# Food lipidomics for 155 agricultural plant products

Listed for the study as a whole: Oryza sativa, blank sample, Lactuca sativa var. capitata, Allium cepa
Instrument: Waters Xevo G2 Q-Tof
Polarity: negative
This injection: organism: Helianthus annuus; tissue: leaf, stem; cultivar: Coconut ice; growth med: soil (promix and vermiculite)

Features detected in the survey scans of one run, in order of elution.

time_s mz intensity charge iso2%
311 257.8189 1.8e2 - -
313 197.8065 6.1e2 - -
313 939.3357 5.2e2 - -
313 931.4933 3.5e2 - -
313 255.8202 2.4e2 - -
313 941.3449 1.9e2 - -
314 1037.4584 5.0e2 1 -
314 936.5151 4.0e2 - -
314 195.8092 3.8e2 - -
314 134.8975 3.4e2 - -
314 1080.4156 3.3e2 - -
314 1071.3860 3.0e2 - -
315 1083.4068 5.5e2 - -
315 973.5407 3.7e2 - -
315 957.5221 3.4e2 - -
315 1032.5560 2.7e2 - -
315 986.5453 2.1e2 - -
316 1021.5526 4.0e2 - -
316 1023.5465 3.3e2 - -
316 219.8451 2.8e2 - -
316 919.5371 2.7e2 - -
316 940.1340 2.6e2 - -
317 1003.5639 6.7e2 - -
317 1024.5459 5.3e2 1 -
317 979.5492 5.2e2 - -
317 1110.4955 3.4e2 - -
317 1096.4731 2.4e2 - -
318 907.6762 5.2e2 - -
318 961.5461 4.7e2 - -
318 957.5391 4.3e2 - -
318 941.6526 3.7e2 - -
318 1033.5710 3.0e2 - -
318 1016.5924 2.5e2 - -
318 142.8854 2.2e2 - -
318 1044.5806 1.5e2 - -
319 928.5014 5.8e2 - -
319 1007.5416 4.8e2 1 -
319 956.6696 3.5e2 - -
319 1011.5596 2.8e2 - -
320 320.7218 2.2e2 - -
321 784.5770 2.0e2 - -
321 1082.5335 1.6e2 - -
321 802.5664 3.7e2 - -
322 868.6079 4.4e2 - -
322 654.6029 4.0e2 - -
322 1012.5735 3.7e2 - -
322 842.5803 2.6e2 - -
322 194.0832 1.5e2 - -
322 815.5862 4.5e2 - -
322 1005.5358 3.1e2 - -
322 803.5734 3.1e2 - -
322 1112.5342 2.5e2 - -
322 124.0488 2.2e2 - -
322 694.4465 3.5e2 - -
322 701.6160 2.7e2 - -
322 912.6909 2.6e2 - -
322 885.6218 2.2e2 - -
323 718.6146 3.5e2 - -
323 1001.5609 3.4e2 - -
323 134.0378 1.4e2 - -
323 884.6368 6.1e2 - -
323 869.6074 4.1e2 - -
323 1111.5362 3.6e2 - -
323 491.4843 3.5e2 - -
323 134.8921 2.6e2 - -
323 1016.5632 2.4e2 - -
323 635.4065 1.6e2 - -
323 826.6748 2.9e2 - -
323 816.5846 2.4e2 - -
323 182.8376 1.6e2 - -
323 669.4504 6.1e2 - -
323 697.4818 3.3e2 - -
323 763.6121 3.0e2 - -
323 885.6532 2.8e2 - -
323 987.5336 2.1e2 - -
323 941.7080 1.8e2 - -
324 693.4472 6.9e2 - -
324 890.6747 6.1e2 - -
324 813.6274 1.9e2 - -
324 814.5886 6.9e2 - -
324 1015.5549 3.7e2 - -
324 976.5325 3.0e2 - -
324 804.5731 2.8e2 - -
324 827.6810 2.4e2 - -
324 866.6517 2.0e2 - -
324 696.4671 3.1e2 - -
324 870.6254 2.6e2 1 -
324 800.5342 2.6e2 - -
324 769.5862 2.5e2 - -
324 492.4930 2.2e2 - -
324 940.6862 4.0e2 - -
324 467.4418 3.6e2 - -
324 694.4650 2.8e2 - -
324 110.0347 1.8e2 - -
325 734.5665 6.2e2 1 -
325 856.6055 3.1e2 - -
325 1489.0268 1.8e2 - -
325 952.5133 1.7e2 - -
325 991.5190 1.6e2 - -
325 751.6210 3.5e2 - -
325 941.6606 2.9e2 - -
325 889.6594 6.9e2 - -
325 858.6271 3.6e2 - -
325 951.5455 3.2e2 - -
325 941.5511 2.4e2 - -
325 928.5158 1.6e2 - -
325 685.6172 1.6e2 - -
325 636.5950 5.7e2 - -
325 144.8807 3.2e2 - -
325 721.6268 3.0e2 - -
325 829.5965 2.9e2 - -
325 756.6078 2.1e2 - -
325 784.5566 2.0e2 - -
326 795.5941 5.2e2 - -
326 885.6386 2.9e2 - -
326 1111.5234 2.2e2 - -
326 865.6482 6.0e2 - -
326 491.4830 4.8e2 - -
326 780.6078 3.6e2 - -
326 720.6345 3.2e2 - -
326 706.5850 2.6e2 - -
326 989.5122 2.6e2 - -
326 127.0477 2.1e2 - -
326 159.9790 1.7e2 - -
326 693.4534 6.7e2 - -
326 879.6426 5.3e2 - -
326 697.4798 3.9e2 - -
326 700.5023 2.7e2 - -
326 859.6416 2.5e2 - -
326 976.7345 2.5e2 - -
326 637.5916 4.1e2 - -
326 137.0097 3.2e2 - -
326 830.5965 3.0e2 - -
326 691.4338 2.9e2 - -
326 874.6787 2.8e2 - -
327 865.6606 4.0e2 - -
327 726.6262 3.1e2 - -
327 750.6181 2.7e2 - -
327 754.6254 1.9e2 - -
327 200.8603 1.6e2 - -
327 802.5904 7.0e2 1 -
327 734.5534 4.4e2 1 -
327 735.5835 4.0e2 - -
327 1012.5842 3.3e2 - -
327 670.4617 2.4e2 - -
327 142.8852 2.1e2 - -
327 925.6589 1.8e2 - -
327 1002.7446 3.6e2 - -
327 951.5066 2.7e2 - -
327 784.6054 2.2e2 - -
327 197.8115 1.8e2 - -
328 840.5685 2.8e2 - -
328 467.4499 2.4e2 - -
328 101.9337 1.9e2 - -
328 828.5980 4.9e2 - -
328 696.4659 3.6e2 - -
328 858.6093 2.7e2 - -
328 857.6020 2.7e2 - -
328 955.5384 2.4e2 - -
328 195.8105 1.8e2 - -
328 491.4917 5.9e2 - -
328 694.4531 5.7e2 - -
328 797.5943 5.1e2 - -
328 134.8986 1.8e2 - -
329 885.6467 2.4e2 - -
329 840.5861 2.0e2 - -
329 106.0414 1.9e2 - -
329 731.6089 3.1e2 - -
329 1016.6802 3.2e2 - -
329 409.4027 6.9e2 - -
329 148.0539 2.2e2 - -
329 987.6466 1.6e2 - -
330 999.5645 5.4e2 - -
330 669.4649 4.2e2 - -
330 1073.6977 2.2e2 - -
330 941.7435 1.8e2 - -
330 954.6562 6.3e2 - -
330 559.4779 4.2e2 - -
330 1071.7130 4.1e2 - -
330 783.5945 4.0e2 - -
330 896.5844 3.7e2 - -
330 485.2751 2.3e2 - -
330 936.5260 2.2e2 - -
330 142.8819 1.7e2 - -
331 1017.6661 3.8e2 - -
331 885.6589 3.6e2 - -
331 981.5268 2.5e2 - -
331 137.0083 2.1e2 - -
331 320.7182 1.8e2 - -
331 489.4318 5.8e2 - -
331 1017.6834 3.2e2 - -
331 1013.5741 2.2e2 - -
331 136.0507 1.8e2 - -
332 1025.5716 2.2e2 - -
332 1030.5778 1.7e2 - -
333 957.5184 5.8e2 - -
333 930.5198 5.5e2 - -
333 1000.5664 3.9e2 - -
333 195.8111 2.4e2 - -
333 983.5615 2.2e2 - -
